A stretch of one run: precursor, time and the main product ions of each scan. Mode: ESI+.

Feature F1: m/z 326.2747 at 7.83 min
(127.020, 247)
(143.086, 281)
(143.110, 304)
(145.095, 241)
(151.104, 235)
(152.156, 230)
(154.985, 258)
(173.142, 281)
(175.106, 230)
(185.133, 253)
(196.121, 241)
(199.025, 425)
(199.112, 247)
(200.037, 235)
(201.021, 523)
(218.194, 230)
(219.033, 264)
(225.131, 253)
(228.100, 230)
(236.206, 287)
(241.190, 230)
(255.113, 276)
(265.188, 459)
(307.267, 321)
(308.204, 235)
(317.177, 235)
(324.249, 999)
(326.274, 839)

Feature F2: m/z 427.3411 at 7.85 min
(137.180, 78)
(155.081, 81)
(168.982, 90)
(173.079, 74)
(193.194, 98)
(195.119, 80)
(200.153, 87)
(233.114, 78)
(243.179, 70)
(268.170, 87)
(269.168, 80)
(301.163, 72)
(325.270, 80)
(331.255, 69)
(333.698, 74)
(334.305, 74)
(357.250, 74)
(367.230, 69)
(368.749, 107)
(370.234, 72)
(383.208, 119)
(384.218, 69)
(412.377, 83)
(424.284, 119)
(425.205, 76)
(425.315, 110)
(425.736, 72)
(427.339, 999)

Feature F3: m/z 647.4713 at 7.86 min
(135.115, 36)
(147.116, 41)
(183.879, 40)
(216.914, 38)
(222.119, 39)
(236.111, 41)
(321.239, 323)
(322.243, 82)
(325.278, 49)
(344.218, 40)
(347.190, 57)
(348.201, 44)
(348.264, 39)
(349.203, 59)
(349.233, 165)
(350.208, 38)
(350.240, 68)
(351.177, 37)
(353.207, 87)
(353.246, 43)
(392.152, 40)
(419.147, 44)
(551.794, 36)
(579.244, 42)
(644.190, 55)
(645.398, 37)
(645.560, 37)
(647.471, 999)

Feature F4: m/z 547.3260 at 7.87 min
(109.097, 64)
(157.108, 63)
(219.024, 60)
(245.195, 53)
(247.096, 88)
(249.143, 56)
(251.105, 81)
(257.114, 64)
(286.285, 71)
(299.197, 57)
(307.367, 56)
(308.981, 59)
(317.165, 55)
(318.219, 66)
(318.727, 70)
(322.247, 70)
(323.208, 53)
(338.229, 56)
(377.867, 53)
(395.716, 75)
(427.282, 215)
(446.081, 57)
(465.357, 57)
(487.306, 94)
(498.204, 74)
(545.401, 999)
(545.770, 56)
(547.324, 853)

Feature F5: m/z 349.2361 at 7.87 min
(151.094, 44)
(152.100, 56)
(157.101, 42)
(170.149, 43)
(177.154, 42)
(199.031, 40)
(209.084, 44)
(213.152, 39)
(217.064, 47)
(219.145, 50)
(260.174, 56)
(271.272, 41)
(285.172, 62)
(289.222, 39)
(291.094, 45)
(301.215, 48)
(303.194, 41)
(318.737, 51)
(335.307, 51)
(347.167, 47)
(347.200, 145)
(347.259, 94)
(347.316, 34)
(349.235, 999)

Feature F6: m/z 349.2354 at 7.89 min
(93.073, 73)
(123.112, 49)
(133.085, 56)
(151.096, 128)
(161.142, 69)
(165.057, 67)
(181.163, 49)
(187.110, 48)
(203.064, 51)
(225.803, 86)
(226.183, 51)
(227.241, 57)
(232.019, 54)
(237.189, 67)
(245.151, 61)
(251.120, 54)
(267.161, 51)
(285.172, 64)
(303.181, 125)
(321.190, 71)
(331.264, 66)
(335.294, 113)
(341.189, 57)
(346.200, 60)
(347.194, 138)
(347.255, 165)
(347.338, 66)
(349.233, 999)

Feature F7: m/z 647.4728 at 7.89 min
(155.096, 34)
(197.062, 33)
(247.139, 37)
(321.241, 246)
(322.244, 81)
(323.242, 46)
(325.223, 39)
(337.249, 36)
(345.168, 44)
(347.196, 46)
(347.271, 39)
(347.319, 39)
(348.269, 39)
(349.241, 82)
(369.266, 36)
(371.220, 34)
(387.159, 33)
(393.260, 34)
(415.147, 34)
(439.288, 35)
(567.364, 33)
(569.346, 46)
(611.379, 33)
(644.412, 37)
(644.466, 36)
(645.422, 38)
(645.479, 33)
(647.471, 999)

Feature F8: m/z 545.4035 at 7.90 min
(121.102, 70)
(133.103, 61)
(139.037, 73)
(142.940, 132)
(157.101, 61)
(202.100, 65)
(223.135, 69)
(247.090, 81)
(273.183, 96)
(317.177, 114)
(318.174, 82)
(318.204, 73)
(323.270, 66)
(365.292, 125)
(387.251, 61)
(387.284, 63)
(423.344, 421)
(424.346, 96)
(426.369, 67)
(427.287, 120)
(459.190, 70)
(466.529, 67)
(487.312, 97)
(531.313, 61)
(541.352, 65)
(542.321, 72)
(543.294, 810)
(545.400, 999)

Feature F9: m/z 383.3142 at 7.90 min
(132.058, 62)
(133.979, 65)
(135.078, 55)
(141.117, 63)
(157.191, 55)
(178.130, 58)
(179.067, 95)
(211.207, 55)
(213.130, 58)
(217.114, 62)
(227.172, 55)
(229.111, 60)
(243.940, 57)
(258.154, 58)
(260.135, 57)
(266.202, 66)
(267.164, 57)
(273.183, 57)
(286.170, 57)
(299.153, 56)
(303.182, 56)
(321.069, 67)
(323.189, 57)
(326.211, 67)
(353.246, 62)
(365.299, 60)
(367.345, 89)
(383.312, 999)

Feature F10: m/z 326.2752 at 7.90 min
(91.058, 88)
(109.100, 83)
(129.092, 90)
(131.081, 90)
(134.097, 86)
(135.118, 88)
(147.119, 136)
(151.146, 88)
(158.130, 97)
(159.120, 121)
(177.061, 95)
(185.101, 90)
(188.119, 93)
(195.119, 88)
(207.188, 102)
(211.146, 95)
(267.151, 102)
(269.178, 119)
(279.014, 88)
(285.124, 107)
(285.278, 117)
(294.277, 88)
(301.685, 86)
(302.189, 97)
(323.194, 105)
(324.197, 200)
(324.369, 107)
(326.274, 999)

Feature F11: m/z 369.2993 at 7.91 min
(97.029, 23)
(111.081, 22)
(113.059, 23)
(141.962, 23)
(147.115, 38)
(153.130, 24)
(157.096, 25)
(160.986, 21)
(167.040, 21)
(175.150, 22)
(185.133, 22)
(187.148, 24)
(191.180, 22)
(228.177, 36)
(230.197, 23)
(269.228, 42)
(269.260, 25)
(270.237, 41)
(271.167, 28)
(293.196, 21)
(294.038, 21)
(309.218, 264)
(310.223, 56)
(311.214, 24)
(311.244, 23)
(354.275, 29)
(367.227, 49)
(369.297, 999)

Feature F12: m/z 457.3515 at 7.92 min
(107.092, 41)
(149.129, 33)
(151.080, 39)
(170.110, 39)
(192.145, 34)
(193.056, 33)
(211.210, 39)
(238.082, 50)
(271.249, 48)
(276.159, 50)
(297.204, 38)
(311.221, 35)
(323.196, 41)
(333.135, 42)
(333.204, 39)
(335.172, 35)
(357.200, 39)
(357.248, 41)
(377.256, 34)
(379.247, 59)
(381.124, 34)
(396.187, 40)
(410.657, 35)
(437.322, 46)
(439.368, 40)
(442.372, 34)
(455.343, 58)
(457.350, 999)

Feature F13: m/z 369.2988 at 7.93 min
(121.107, 34)
(135.115, 35)
(147.115, 33)
(156.097, 30)
(159.116, 36)
(163.153, 31)
(164.148, 37)
(173.134, 64)
(174.989, 35)
(176.966, 32)
(181.104, 36)
(195.108, 35)
(205.159, 31)
(228.181, 37)
(259.141, 31)
(268.265, 31)
(269.223, 85)
(287.124, 31)
(309.218, 318)
(310.220, 120)
(311.248, 33)
(314.124, 34)
(327.171, 33)
(350.248, 45)
(356.057, 35)
(367.163, 32)
(367.228, 98)
(369.298, 999)

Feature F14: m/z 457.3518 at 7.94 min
(91.060, 38)
(181.128, 40)
(193.120, 51)
(205.159, 43)
(229.223, 33)
(251.204, 82)
(252.203, 38)
(253.193, 33)
(271.174, 35)
(279.233, 40)
(311.225, 38)
(313.218, 38)
(319.231, 38)
(332.115, 43)
(347.197, 36)
(347.249, 38)
(354.047, 34)
(369.185, 41)
(379.256, 58)
(401.086, 37)
(423.285, 37)
(437.213, 37)
(442.314, 34)
(443.126, 39)
(451.723, 37)
(454.307, 46)
(454.910, 38)
(457.349, 999)

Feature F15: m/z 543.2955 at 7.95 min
(142.937, 297)
(186.137, 143)
(199.028, 136)
(240.968, 126)
(241.064, 123)
(301.125, 133)
(310.238, 181)
(317.183, 262)
(318.183, 245)
(324.192, 150)
(335.190, 188)
(339.174, 167)
(366.315, 160)
(367.344, 153)
(377.952, 126)
(389.237, 133)
(423.345, 447)
(424.350, 136)
(429.239, 133)
(467.325, 133)
(475.462, 130)
(485.303, 147)
(499.008, 150)
(511.814, 130)
(524.276, 123)
(540.871, 143)
(541.374, 167)
(543.292, 999)

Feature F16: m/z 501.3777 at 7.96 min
(193.081, 123)
(199.151, 74)
(201.139, 65)
(226.954, 100)
(227.232, 69)
(251.203, 72)
(253.165, 61)
(264.140, 61)
(275.259, 66)
(321.243, 68)
(322.214, 68)
(346.173, 81)
(361.701, 55)
(385.265, 75)
(389.272, 65)
(397.268, 68)
(410.725, 71)
(419.370, 120)
(441.238, 63)
(459.347, 61)
(463.340, 71)
(467.789, 75)
(474.251, 58)
(483.353, 83)
(498.279, 57)
(498.329, 81)
(499.338, 81)
(501.376, 999)

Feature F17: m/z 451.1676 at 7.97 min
(123.081, 56)
(123.120, 65)
(133.090, 72)
(149.136, 69)
(161.092, 44)
(173.100, 64)
(187.047, 65)
(188.110, 65)
(200.950, 60)
(207.096, 48)
(221.144, 49)
(239.144, 54)
(240.054, 47)
(257.196, 43)
(318.307, 63)
(323.183, 47)
(341.191, 53)
(347.215, 47)
(356.774, 56)
(369.239, 999)
(370.241, 290)
(371.249, 46)
(385.171, 58)
(405.314, 46)
(426.229, 47)
(449.167, 151)
(449.296, 83)
(451.164, 290)

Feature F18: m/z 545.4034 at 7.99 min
(134.988, 70)
(142.936, 70)
(146.106, 77)
(194.028, 120)
(221.956, 88)
(241.147, 72)
(260.109, 81)
(267.222, 72)
(307.178, 72)
(311.670, 86)
(321.244, 74)
(367.176, 86)
(385.120, 74)
(409.178, 74)
(423.343, 172)
(427.277, 104)
(429.304, 82)
(441.229, 97)
(452.746, 88)
(455.304, 72)
(476.330, 74)
(511.305, 74)
(515.368, 77)
(524.294, 82)
(542.386, 115)
(543.173, 113)
(543.292, 689)
(545.404, 999)

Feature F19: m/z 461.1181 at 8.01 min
(119.090, 52)
(152.082, 53)
(162.972, 59)
(163.079, 66)
(210.149, 53)
(213.123, 56)
(234.197, 51)
(241.193, 57)
(273.152, 83)
(273.180, 89)
(289.137, 55)
(298.928, 64)
(369.127, 60)
(381.259, 59)
(383.221, 60)
(383.267, 64)
(393.311, 63)
(414.173, 56)
(423.276, 64)
(425.346, 56)
(435.990, 56)
(442.363, 51)
(457.342, 89)
(458.354, 175)
(459.288, 57)
(459.357, 120)
(459.424, 51)
(461.114, 999)

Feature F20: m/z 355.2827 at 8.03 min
(107.087, 93)
(143.100, 86)
(149.129, 91)
(151.073, 91)
(161.128, 91)
(167.011, 84)
(167.034, 95)
(167.076, 95)
(200.001, 101)
(205.151, 86)
(221.144, 84)
(233.187, 82)
(245.952, 99)
(265.773, 118)
(277.211, 89)
(278.251, 89)
(295.227, 84)
(306.969, 86)
(311.073, 99)
(313.290, 154)
(314.207, 95)
(317.697, 89)
(324.247, 86)
(332.305, 166)
(340.333, 86)
(352.315, 105)
(353.266, 830)
(355.281, 999)

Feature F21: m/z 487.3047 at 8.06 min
(409.283, 24)
(427.278, 34)
(428.287, 23)
(485.287, 511)
(487.302, 999)

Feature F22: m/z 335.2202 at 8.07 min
(98.974, 67)
(138.135, 74)
(149.127, 67)
(157.106, 78)
(177.130, 74)
(183.113, 101)
(194.993, 74)
(224.084, 80)
(235.126, 89)
(243.055, 67)
(257.187, 82)
(261.054, 68)
(271.200, 72)
(275.195, 61)
(276.200, 72)
(283.208, 67)
(284.103, 67)
(305.711, 93)
(317.182, 70)
(319.224, 91)
(332.327, 49)
(333.172, 126)
(333.232, 133)
(333.277, 70)
(333.333, 124)
(335.220, 999)

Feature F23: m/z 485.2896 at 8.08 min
(111.083, 30)
(155.071, 35)
(171.087, 32)
(171.111, 30)
(188.159, 43)
(193.079, 31)
(213.126, 38)
(256.141, 31)
(291.025, 33)
(321.237, 44)
(344.151, 40)
(365.146, 37)
(366.246, 30)
(372.300, 30)
(373.226, 34)
(405.255, 69)
(407.216, 49)
(409.279, 30)
(411.492, 46)
(425.262, 65)
(427.281, 87)
(436.244, 30)
(437.208, 34)
(441.146, 30)
(451.773, 30)
(466.279, 31)
(483.339, 49)
(485.288, 999)

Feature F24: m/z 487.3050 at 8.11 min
(180.087, 38)
(238.961, 45)
(242.165, 44)
(264.156, 48)
(317.143, 54)
(333.199, 52)
(334.250, 55)
(340.821, 57)
(361.444, 37)
(373.042, 38)
(379.226, 51)
(391.915, 46)
(395.921, 36)
(421.084, 42)
(422.187, 45)
(425.248, 49)
(427.281, 102)
(440.440, 62)
(445.278, 36)
(449.357, 49)
(453.289, 39)
(454.175, 49)
(464.841, 38)
(466.847, 41)
(485.281, 174)
(485.363, 80)
(485.504, 37)
(487.302, 999)

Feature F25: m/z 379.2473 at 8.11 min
(98.974, 76)
(105.068, 148)
(141.088, 79)
(149.127, 72)
(151.099, 76)
(175.112, 70)
(191.034, 79)
(217.197, 84)
(264.075, 84)
(269.227, 83)
(279.233, 90)
(315.194, 91)
(315.702, 83)
(316.194, 70)
(324.139, 84)
(324.194, 383)
(324.697, 186)
(325.201, 79)
(325.700, 93)
(333.204, 167)
(333.692, 144)
(334.210, 72)
(337.149, 70)
(339.305, 88)
(347.196, 77)
(349.682, 74)
(361.334, 79)
(379.244, 999)

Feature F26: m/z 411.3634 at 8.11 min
(100.056, 385)
(110.032, 412)
(131.085, 403)
(164.082, 367)
(185.138, 403)
(193.125, 440)
(203.112, 486)
(205.188, 412)
(241.147, 458)
(244.147, 871)
(245.160, 733)
(265.060, 458)
(273.160, 385)
(275.203, 422)
(284.169, 376)
(293.168, 385)
(311.250, 843)
(311.283, 476)
(313.176, 504)
(314.215, 458)
(325.183, 367)
(326.178, 367)
(333.212, 550)
(334.225, 376)
(335.221, 999)
(367.191, 376)
(409.244, 486)
(411.362, 825)

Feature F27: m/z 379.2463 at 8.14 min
(105.071, 33)
(151.097, 49)
(152.097, 39)
(159.118, 40)
(193.089, 52)
(219.212, 35)
(222.101, 37)
(223.135, 51)
(231.137, 45)
(249.989, 33)
(265.069, 38)
(267.170, 41)
(278.249, 36)
(293.180, 94)
(300.213, 44)
(300.261, 40)
(311.187, 139)
(311.262, 48)
(315.133, 35)
(318.108, 34)
(324.191, 64)
(329.195, 47)
(342.764, 44)
(351.213, 43)
(361.331, 39)
(363.307, 40)
(377.162, 37)
(379.246, 999)

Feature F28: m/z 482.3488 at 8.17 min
(109.063, 141)
(135.081, 273)
(136.086, 41)
(153.091, 999)
(154.094, 144)
(155.096, 54)
(235.206, 67)
(253.214, 85)
(291.169, 62)
(387.290, 94)
(405.300, 112)
(424.273, 75)
(424.782, 74)
(427.279, 61)
(454.284, 107)
(454.796, 77)
(455.287, 101)

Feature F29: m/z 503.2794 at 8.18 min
(135.081, 39)
(135.122, 55)
(150.977, 34)
(163.120, 38)
(187.083, 48)
(201.106, 45)
(214.115, 39)
(231.201, 38)
(293.179, 37)
(308.131, 38)
(308.163, 40)
(317.278, 35)
(329.194, 36)
(334.782, 39)
(343.218, 35)
(358.250, 40)
(379.273, 49)
(400.341, 35)
(401.186, 38)
(412.309, 39)
(433.302, 39)
(441.272, 40)
(488.316, 51)
(493.440, 39)
(501.242, 45)
(501.339, 62)
(501.375, 211)
(503.277, 999)

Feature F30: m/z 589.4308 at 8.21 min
(91.054, 51)
(125.020, 63)
(126.102, 67)
(131.090, 49)
(141.055, 60)
(159.017, 63)
(177.024, 58)
(187.069, 49)
(190.111, 51)
(215.150, 76)
(225.182, 72)
(277.175, 49)
(291.192, 51)
(313.271, 50)
(324.164, 49)
(393.260, 64)
(411.364, 100)
(417.262, 51)
(429.378, 97)
(430.105, 51)
(430.367, 55)
(436.252, 54)
(542.941, 58)
(555.845, 59)
(573.414, 50)
(575.398, 55)
(587.317, 209)
(589.431, 999)

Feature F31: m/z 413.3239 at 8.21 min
(127.022, 64)
(134.115, 76)
(139.956, 79)
(147.193, 70)
(160.121, 65)
(185.087, 65)
(203.103, 81)
(205.081, 134)
(206.093, 62)
(219.045, 64)
(241.187, 67)
(245.116, 62)
(253.150, 128)
(293.175, 64)
(295.193, 95)
(296.189, 68)
(297.193, 148)
(305.182, 64)
(305.245, 67)
(356.229, 64)
(360.249, 73)
(367.190, 64)
(371.019, 68)
(371.164, 64)
(381.311, 79)
(382.341, 73)
(411.252, 162)
(413.322, 999)

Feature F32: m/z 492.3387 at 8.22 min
(124.896, 69)
(129.067, 71)
(143.081, 80)
(185.117, 82)
(204.120, 88)
(217.196, 77)
(220.091, 84)
(221.079, 77)
(221.114, 77)
(255.059, 73)
(300.137, 75)
(309.103, 80)
(335.221, 113)
(345.241, 77)
(359.139, 73)
(395.306, 80)
(427.339, 84)
(428.280, 137)
(429.289, 115)
(430.294, 173)
(431.308, 144)
(454.133, 78)
(483.712, 75)
(488.300, 157)
(489.307, 999)
(489.429, 91)
(490.312, 374)
(492.340, 620)

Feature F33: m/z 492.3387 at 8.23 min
(89.899, 57)
(183.137, 48)
(204.194, 46)
(212.084, 51)
(235.152, 46)
(288.049, 55)
(325.287, 49)
(335.216, 163)
(337.227, 51)
(370.885, 53)
(389.300, 49)
(412.260, 49)
(413.272, 78)
(417.172, 47)
(429.287, 158)
(430.280, 52)
(430.757, 47)
(431.307, 127)
(445.127, 49)
(473.134, 56)
(477.243, 48)
(487.322, 83)
(488.303, 90)
(488.368, 51)
(489.311, 999)
(489.794, 54)
(490.315, 556)
(492.337, 889)

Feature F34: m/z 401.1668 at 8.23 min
(51.945, 66)
(123.114, 72)
(131.087, 85)
(135.080, 85)
(149.144, 68)
(169.057, 94)
(172.086, 77)
(193.087, 83)
(199.020, 136)
(208.092, 70)
(217.187, 66)
(249.014, 72)
(251.208, 96)
(267.047, 87)
(293.208, 221)
(295.196, 76)
(299.259, 199)
(321.240, 999)
(322.243, 396)
(325.104, 88)
(326.214, 65)
(343.196, 76)
(350.174, 68)
(387.201, 79)
(399.209, 81)
(399.278, 114)
(399.304, 118)
(401.169, 166)

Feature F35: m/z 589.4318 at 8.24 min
(151.055, 94)
(157.106, 76)
(161.024, 71)
(261.182, 76)
(313.274, 71)
(364.888, 100)
(397.229, 76)
(397.300, 72)
(397.414, 65)
(411.210, 72)
(411.358, 179)
(412.375, 72)
(423.339, 71)
(442.226, 72)
(474.169, 74)
(485.272, 78)
(485.307, 80)
(495.205, 89)
(504.367, 76)
(519.121, 72)
(547.082, 74)
(570.986, 65)
(573.386, 67)
(585.883, 81)
(586.340, 80)
(587.318, 384)
(587.396, 96)
(589.430, 999)

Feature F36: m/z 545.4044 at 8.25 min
(107.040, 69)
(146.104, 74)
(162.122, 71)
(191.183, 79)
(223.093, 69)
(233.230, 80)
(279.053, 57)
(291.199, 79)
(311.192, 66)
(318.243, 84)
(333.232, 67)
(335.092, 62)
(341.196, 59)
(343.236, 62)
(365.298, 62)
(411.283, 77)
(423.351, 66)
(435.056, 69)
(475.271, 85)
(475.375, 61)
(501.314, 61)
(510.896, 84)
(522.077, 61)
(542.024, 59)
(542.297, 66)
(543.085, 67)
(543.299, 135)
(545.403, 999)

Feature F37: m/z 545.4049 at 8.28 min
(173.084, 59)
(207.208, 53)
(214.774, 50)
(229.965, 53)
(235.126, 46)
(287.232, 57)
(293.172, 54)
(353.979, 66)
(364.181, 64)
(395.208, 54)
(423.340, 47)
(427.286, 66)
(451.405, 57)
(460.321, 86)
(463.406, 64)
(467.196, 57)
(483.284, 69)
(483.945, 63)
(498.986, 62)
(500.174, 73)
(507.514, 80)
(512.327, 60)
(513.351, 60)
(530.478, 67)
(543.284, 176)
(543.333, 86)
(543.382, 63)
(545.402, 999)

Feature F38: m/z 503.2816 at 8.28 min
(140.008, 84)
(155.064, 82)
(161.125, 68)
(199.078, 82)
(207.105, 77)
(214.946, 64)
(221.117, 86)
(223.132, 82)
(232.103, 70)
(239.068, 93)
(303.180, 66)
(322.047, 64)
(323.073, 66)
(343.133, 70)
(347.156, 72)
(359.305, 63)
(364.933, 70)
(365.264, 86)
(366.883, 81)
(379.253, 72)
(384.652, 95)
(412.365, 72)
(421.329, 68)
(443.281, 73)
(492.304, 75)
(501.276, 111)
(501.374, 999)
(503.279, 822)

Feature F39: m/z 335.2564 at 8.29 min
(131.083, 98)
(157.136, 73)
(179.034, 90)
(223.971, 81)
(229.000, 77)
(231.049, 73)
(264.134, 81)
(275.195, 52)
(297.180, 81)
(304.196, 104)
(311.189, 87)
(316.198, 106)
(320.121, 73)
(322.193, 75)
(324.197, 137)
(325.212, 92)
(326.200, 114)
(333.167, 96)
(333.243, 331)
(333.338, 75)
(335.255, 999)

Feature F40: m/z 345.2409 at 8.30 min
(111.045, 46)
(117.069, 51)
(119.088, 47)
(128.058, 45)
(139.112, 48)
(153.090, 55)
(155.108, 64)
(156.134, 50)
(161.097, 45)
(167.111, 47)
(168.139, 45)
(184.102, 45)
(187.108, 48)
(201.163, 50)
(203.111, 52)
(217.145, 45)
(227.136, 60)
(241.193, 61)
(263.238, 51)
(283.208, 72)
(301.217, 95)
(303.224, 52)
(304.973, 48)
(329.245, 97)
(330.248, 49)
(343.165, 52)
(343.221, 158)
(345.240, 999)

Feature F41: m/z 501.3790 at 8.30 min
(172.085, 37)
(177.097, 41)
(197.086, 43)
(224.110, 61)
(226.962, 37)
(261.133, 51)
(285.274, 47)
(301.172, 37)
(307.146, 42)
(309.158, 37)
(328.724, 54)
(335.213, 92)
(335.249, 38)
(336.223, 61)
(340.193, 37)
(380.117, 41)
(386.261, 40)
(389.318, 48)
(395.271, 37)
(402.262, 39)
(421.389, 45)
(425.140, 38)
(441.225, 37)
(447.278, 38)
(480.312, 39)
(487.804, 38)
(499.340, 42)
(501.374, 999)

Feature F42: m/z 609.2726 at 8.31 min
(173.055, 92)
(203.108, 90)
(227.913, 98)
(273.140, 88)
(288.159, 83)
(322.189, 88)
(343.243, 83)
(422.242, 88)
(440.218, 94)
(460.221, 83)
(473.252, 85)
(476.221, 144)
(483.309, 94)
(485.234, 113)
(501.972, 100)
(503.231, 92)
(515.232, 85)
(522.258, 88)
(529.405, 88)
(530.417, 215)
(531.236, 108)
(550.242, 104)
(556.348, 94)
(556.712, 85)
(586.209, 100)
(591.265, 200)
(591.313, 92)
(609.269, 999)

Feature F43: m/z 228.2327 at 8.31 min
(87.981, 62)
(98.100, 82)
(98.960, 49)
(169.106, 59)
(182.185, 56)
(211.229, 58)
(217.010, 68)
(228.232, 999)

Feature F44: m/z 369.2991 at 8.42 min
(111.114, 16)
(117.068, 19)
(151.109, 17)
(161.130, 19)
(197.968, 17)
(201.170, 17)
(202.111, 16)
(216.147, 24)
(235.112, 19)
(239.234, 16)
(245.241, 26)
(293.219, 17)
(298.701, 24)
(299.196, 18)
(302.206, 17)
(304.267, 17)
(311.185, 16)
(320.790, 17)
(321.154, 16)
(328.230, 18)
(337.182, 20)
(339.210, 17)
(350.270, 26)
(359.682, 22)
(367.225, 30)
(367.260, 32)
(367.760, 17)
(369.297, 999)

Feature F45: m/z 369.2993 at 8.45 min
(109.104, 13)
(131.092, 14)
(149.136, 11)
(161.137, 11)
(179.079, 11)
(187.971, 10)
(203.182, 9)
(213.167, 10)
(227.001, 10)
(234.185, 9)
(237.148, 10)
(259.092, 10)
(262.251, 13)
(283.714, 10)
(299.189, 13)
(310.311, 11)
(314.349, 10)
(317.189, 10)
(325.214, 11)
(338.253, 12)
(345.248, 19)
(351.304, 13)
(358.128, 11)
(358.222, 11)
(367.232, 14)
(367.272, 23)
(367.341, 21)
(369.297, 999)

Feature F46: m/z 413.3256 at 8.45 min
(109.084, 65)
(162.086, 71)
(172.119, 74)
(179.103, 76)
(206.127, 72)
(237.121, 80)
(238.164, 89)
(239.062, 69)
(245.105, 66)
(248.107, 72)
(273.182, 77)
(273.212, 79)
(287.158, 242)
(288.164, 72)
(297.186, 120)
(300.085, 179)
(301.172, 66)
(312.260, 82)
(312.358, 65)
(325.176, 83)
(327.204, 69)
(335.215, 65)
(337.204, 82)
(370.041, 68)
(372.100, 108)
(374.095, 83)
(411.223, 79)
(413.322, 999)

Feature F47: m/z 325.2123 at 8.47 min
(105.068, 33)
(108.086, 32)
(123.119, 47)
(138.146, 38)
(149.134, 32)
(159.831, 38)
(165.128, 33)
(171.115, 35)
(180.149, 38)
(192.089, 50)
(198.186, 32)
(210.132, 32)
(213.105, 36)
(217.142, 37)
(259.208, 33)
(260.195, 37)
(264.266, 33)
(265.244, 38)
(268.042, 32)
(277.216, 93)
(278.221, 43)
(287.316, 38)
(294.280, 41)
(299.896, 36)
(310.827, 40)
(319.197, 41)
(323.133, 42)
(325.211, 999)

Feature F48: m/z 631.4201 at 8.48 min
(118.067, 51)
(158.967, 62)
(184.089, 39)
(190.171, 49)
(215.173, 43)
(241.100, 40)
(242.059, 42)
(249.118, 43)
(264.182, 38)
(269.233, 38)
(296.154, 38)
(313.270, 42)
(325.206, 40)
(326.209, 63)
(349.215, 38)
(362.915, 48)
(363.952, 60)
(427.207, 63)
(429.230, 53)
(450.281, 46)
(470.380, 45)
(549.057, 39)
(583.346, 40)
(614.329, 49)
(628.360, 45)
(629.349, 40)
(629.434, 62)
(631.417, 999)

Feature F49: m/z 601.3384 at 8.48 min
(138.078, 80)
(175.072, 78)
(185.130, 90)
(235.078, 75)
(252.127, 77)
(273.216, 77)
(319.194, 132)
(320.765, 86)
(321.195, 140)
(325.211, 291)
(326.219, 90)
(337.203, 107)
(423.347, 147)
(425.336, 119)
(437.799, 77)
(439.332, 113)
(441.328, 111)
(464.311, 103)
(476.160, 84)
(481.384, 534)
(482.385, 235)
(521.320, 101)
(522.317, 103)
(546.536, 78)
(553.430, 90)
(590.356, 78)
(599.463, 117)
(601.339, 999)

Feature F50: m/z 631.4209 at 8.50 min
(127.953, 29)
(187.936, 42)
(203.051, 130)
(239.176, 29)
(253.222, 29)
(279.186, 37)
(293.816, 29)
(300.179, 36)
(326.279, 40)
(331.114, 32)
(344.901, 29)
(349.211, 41)
(350.207, 29)
(362.951, 31)
(367.214, 29)
(367.241, 29)
(386.904, 29)
(395.256, 29)
(411.355, 33)
(413.250, 30)
(416.254, 39)
(428.299, 29)
(591.271, 30)
(613.398, 61)
(615.396, 35)
(628.423, 44)
(629.402, 55)
(631.417, 999)

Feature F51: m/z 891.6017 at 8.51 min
(329.204, 44)
(335.214, 98)
(420.880, 42)
(427.283, 260)
(428.284, 82)
(487.302, 999)
(488.305, 418)
(489.311, 126)
(566.254, 42)
(831.514, 56)

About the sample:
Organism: Cyanobacteria
Acquired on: maXis
Preparation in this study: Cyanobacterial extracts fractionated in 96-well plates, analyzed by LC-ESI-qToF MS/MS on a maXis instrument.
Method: LC-ESI-qToF MS/MS, maXis
Title: Cyanobacteria
